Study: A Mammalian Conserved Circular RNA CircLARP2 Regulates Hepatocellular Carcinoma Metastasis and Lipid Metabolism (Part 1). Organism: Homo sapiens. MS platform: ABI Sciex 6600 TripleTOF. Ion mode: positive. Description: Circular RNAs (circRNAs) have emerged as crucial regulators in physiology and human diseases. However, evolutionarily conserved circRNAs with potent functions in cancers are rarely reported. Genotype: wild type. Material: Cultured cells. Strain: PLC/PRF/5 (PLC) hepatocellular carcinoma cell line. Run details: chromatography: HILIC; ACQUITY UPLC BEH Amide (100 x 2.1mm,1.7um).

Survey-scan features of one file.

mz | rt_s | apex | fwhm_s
430.2422 | 57 | 2.9e6 | 5
227.1488 | 57 | 2.8e6 | 6
241.1328 | 57 | 2.4e6 | 11
354.3106 | 57 | 2.2e6 | 11
378.3202 | 57 | 2.1e6 | 6
372.2503 | 57 | 1.9e6 | 5
226.1796 | 57 | 1.5e6 | 6
356.2761 | 58 | 3.4e6 | 7
272.1064 | 58 | 1.6e6 | 5
272.2576 | 58 | 1.5e6 | 8
273.0902 | 59 | 9.6e6 | 7
228.1952 | 59 | 3.8e6 | 7
477.2240 | 59 | 2.8e6 | 7
475.2081 | 59 | 2.3e6 | 7
202.2160 | 60 | 4.0e6 | 6
414.2144 | 60 | 1.9e6 | 4
250.1772 | 60 | 1.9e6 | 8
464.3668 | 60 | 1.4e6 | 5
211.1224 | 63 | 1.4e7 | 7
436.3159 | 63 | 1.1e7 | 6
453.1662 | 63 | 3.3e6 | 7
260.2579 | 63 | 2.9e6 | 4
342.2630 | 63 | 1.3e6 | 5
477.3789 | 63 | 2.0e7 | 6
393.2850 | 63 | 8.6e6 | 7
400.2813 | 63 | 7.0e6 | 3
449.3476 | 63 | 6.9e6 | 5
460.2681 | 63 | 6.5e6 | 4
463.3632 | 63 | 5.9e6 | 6
415.2103 | 63 | 5.4e6 | 5
421.3159 | 63 | 5.2e6 | 7
348.3098 | 63 | 3.2e6 | 6
450.3775 | 63 | 3.2e6 | 6
536.3359 | 63 | 2.5e6 | 3
238.0924 | 63 | 2.5e6 | 3
210.1146 | 63 | 1.5e6 | 5
300.2889 | 66 | 1.0e7 | 5
227.1442 | 66 | 3.3e6 | 3
303.1726 | 66 | 4.8e6 | 6
423.2725 | 66 | 4.0e6 | 5
443.2393 | 66 | 1.1e7 | 10
296.2551 | 66 | 9.7e6 | 6
459.2130 | 66 | 5.6e6 | 10
226.1354 | 67 | 3.1e6 | 2
359.1818 | 68 | 4.6e6 | 6
577.5070 | 69 | 5.5e6 | 2
385.3102 | 69 | 5.2e6 | 1
555.5251 | 69 | 3.6e6 | 2
277.2821 | 69 | 3.5e6 | 2
269.2103 | 69 | 2.0e6 | 8
344.2786 | 69 | 3.5e6 | 6
332.3153 | 69 | 3.1e6 | 7
446.2583 | 70 | 1.0e7 | 13
460.2160 | 70 | 2.4e6 | 3
468.3310 | 70 | 1.2e7 | 14
466.3151 | 70 | 9.7e6 | 12
334.2942 | 70 | 8.6e6 | 5
245.2662 | 70 | 2.4e6 | 7
214.2522 | 70 | 2.4e6 | 3
209.0955 | 70 | 2.2e6 | 7
444.2426 | 70 | 3.0e6 | 6
294.2421 | 70 | 2.4e6 | 7
212.2367 | 70 | 2.4e6 | 8
316.2838 | 70 | 2.0e6 | 7
405.2624 | 70 | 1.7e6 | 6
338.2651 | 70 | 1.6e6 | 5
329.1525 | 71 | 1.5e6 | 6
286.2371 | 71 | 1.3e6 | 4
278.2471 | 72 | 3.4e6 | 7
341.3154 | 72 | 1.5e6 | 5
382.2574 | 72 | 1.3e6 | 4
318.2395 | 74 | 3.4e6 | 7
370.2942 | 74 | 3.2e6 | 7
363.2785 | 74 | 1.9e6 | 5
261.2207 | 74 | 1.4e6 | 6
254.2472 | 75 | 1.7e7 | 5
244.2628 | 75 | 1.2e7 | 8
286.3097 | 75 | 7.8e6 | 6
213.1129 | 75 | 1.6e6 | 5
277.2155 | 75 | 1.5e6 | 10
273.0902 | 75 | 1.3e6 | 5
297.1955 | 75 | 1.2e6 | 4
304.2841 | 77 | 3.4e6 | 10
412.3385 | 78 | 8.8e6 | 7
434.3829 | 78 | 6.8e6 | 8
542.3230 | 78 | 3.9e6 | 9
232.1114 | 80 | 4.5e6 | 7
343.3311 | 80 | 3.3e6 | 6
320.2553 | 81 | 9.2e6 | 8
328.3199 | 81 | 2.4e6 | 8
290.2831 | 81 | 1.8e6 | 8
263.2363 | 81 | 1.5e6 | 11
336.2291 | 81 | 1.4e6 | 9
368.3126 | 82 | 1.2e7 | 8
280.2628 | 82 | 9.9e6 | 8
279.2311 | 82 | 2.4e6 | 22
664.4582 | 82 | 1.4e6 | 11
390.1082 | 82 | 1.4e6 | 7
324.2866 | 83 | 3.7e6 | 8
496.3024 | 83 | 1.3e6 | 7
279.1584 | 85 | 1.7e7 | 7
301.1403 | 85 | 1.5e7 | 6
468.3076 | 85 | 1.1e7 | 8
590.3205 | 85 | 4.6e6 | 8
596.3333 | 85 | 4.6e6 | 7
530.3466 | 85 | 3.8e6 | 9
485.2888 | 85 | 3.5e6 | 6
200.2005 | 85 | 2.9e6 | 7
209.0803 | 85 | 2.8e6 | 7
324.2162 | 85 | 2.6e6 | 9
507.2704 | 85 | 2.3e6 | 4
342.1670 | 85 | 1.7e6 | 6
317.1147 | 85 | 1.7e6 | 3
431.0980 | 85 | 1.6e6 | 6
286.2733 | 85 | 1.6e6 | 7
404.1372 | 85 | 1.4e6 | 6
523.2445 | 85 | 1.3e6 | 4
385.2727 | 86 | 1.5e6 | 10
272.1063 | 88 | 3.5e6 | 7
237.1380 | 89 | 8.7e6 | 6
358.9790 | 90 | 1.8e7 | 5
443.2395 | 90 | 1.8e7 | 6
526.2918 | 90 | 1.8e7 | 6
318.2996 | 90 | 1.3e7 | 8
468.3310 | 90 | 7.7e6 | 8
461.2290 | 90 | 6.0e6 | 10
516.3050 | 90 | 5.4e6 | 9
298.2734 | 90 | 4.6e6 | 15
554.2862 | 90 | 4.6e6 | 6
272.2940 | 90 | 4.3e6 | 11
522.3179 | 90 | 4.0e6 | 8
572.3334 | 90 | 3.6e6 | 6
228.2681 | 90 | 3.1e6 | 5
548.2739 | 90 | 3.0e6 | 7
566.3206 | 90 | 2.6e6 | 7
242.2836 | 90 | 2.4e6 | 7
722.5034 | 90 | 2.3e6 | 6
452.2762 | 90 | 2.1e6 | 7
251.9805 | 90 | 2.1e6 | 6
570.2559 | 90 | 1.8e6 | 7
268.2628 | 90 | 1.6e6 | 11
452.3121 | 90 | 1.5e6 | 6
362.9727 | 90 | 1.5e6 | 6
360.3464 | 90 | 1.5e6 | 6
766.5290 | 90 | 1.4e6 | 6
413.2674 | 90 | 1.4e6 | 8
405.2626 | 90 | 1.4e6 | 10
438.2840 | 90 | 1.3e6 | 4
466.3155 | 91 | 1.3e7 | 7
332.3304 | 91 | 1.2e7 | 7
495.2567 | 91 | 7.6e6 | 7
459.2134 | 91 | 5.4e6 | 7
511.2516 | 91 | 3.0e6 | 5
314.3409 | 91 | 2.6e6 | 7
310.1582 | 91 | 2.0e6 | 6
387.2132 | 91 | 1.5e6 | 6
273.0903 | 92 | 3.2e6 | 7
634.4511 | 92 | 2.7e6 | 9
678.4772 | 92 | 2.6e6 | 6
570.3544 | 93 | 1.5e7 | 9
398.3618 | 93 | 3.4e6 | 9
592.3363 | 93 | 1.6e6 | 9
503.2953 | 93 | 1.6e6 | 9
524.2738 | 93 | 1.3e6 | 8
284.2941 | 95 | 3.1e6 | 8
520.3388 | 96 | 1.5e7 | 10
354.3359 | 96 | 1.2e7 | 9
502.2919 | 96 | 6.2e6 | 9
571.3577 | 96 | 5.3e6 | 9
343.3312 | 96 | 5.2e6 | 11
532.3545 | 96 | 4.9e6 | 9
280.2629 | 96 | 4.7e6 | 10
482.3238 | 96 | 4.1e6 | 8
386.3256 | 96 | 3.9e6 | 9
590.4251 | 96 | 3.2e6 | 8
530.2870 | 96 | 1.8e6 | 8
424.3412 | 96 | 1.7e6 | 10
542.3209 | 96 | 1.7e6 | 9
263.2364 | 96 | 1.3e6 | 10
339.2888 | 97 | 1.7e6 | 15
546.3986 | 98 | 2.3e6 | 9
528.3078 | 99 | 1.7e6 | 10
300.2890 | 102 | 1.3e7 | 8
508.3390 | 102 | 8.7e6 | 8
466.3287 | 102 | 4.6e6 | 8
440.3699 | 102 | 4.3e6 | 9
462.4144 | 102 | 3.4e6 | 8
412.3411 | 102 | 2.3e6 | 8
624.3863 | 102 | 1.7e6 | 11
502.3728 | 102 | 1.6e6 | 8
332.3153 | 102 | 1.5e6 | 7
732.5455 | 102 | 1.4e6 | 12
668.4121 | 102 | 1.3e6 | 9
546.3544 | 103 | 8.3e6 | 11
281.2944 | 103 | 6.7e6 | 8
252.2680 | 103 | 2.3e6 | 8
688.5190 | 103 | 2.2e6 | 12
375.3210 | 103 | 1.8e6 | 6
264.2680 | 103 | 1.6e6 | 8
318.3150 | 103 | 1.3e6 | 7
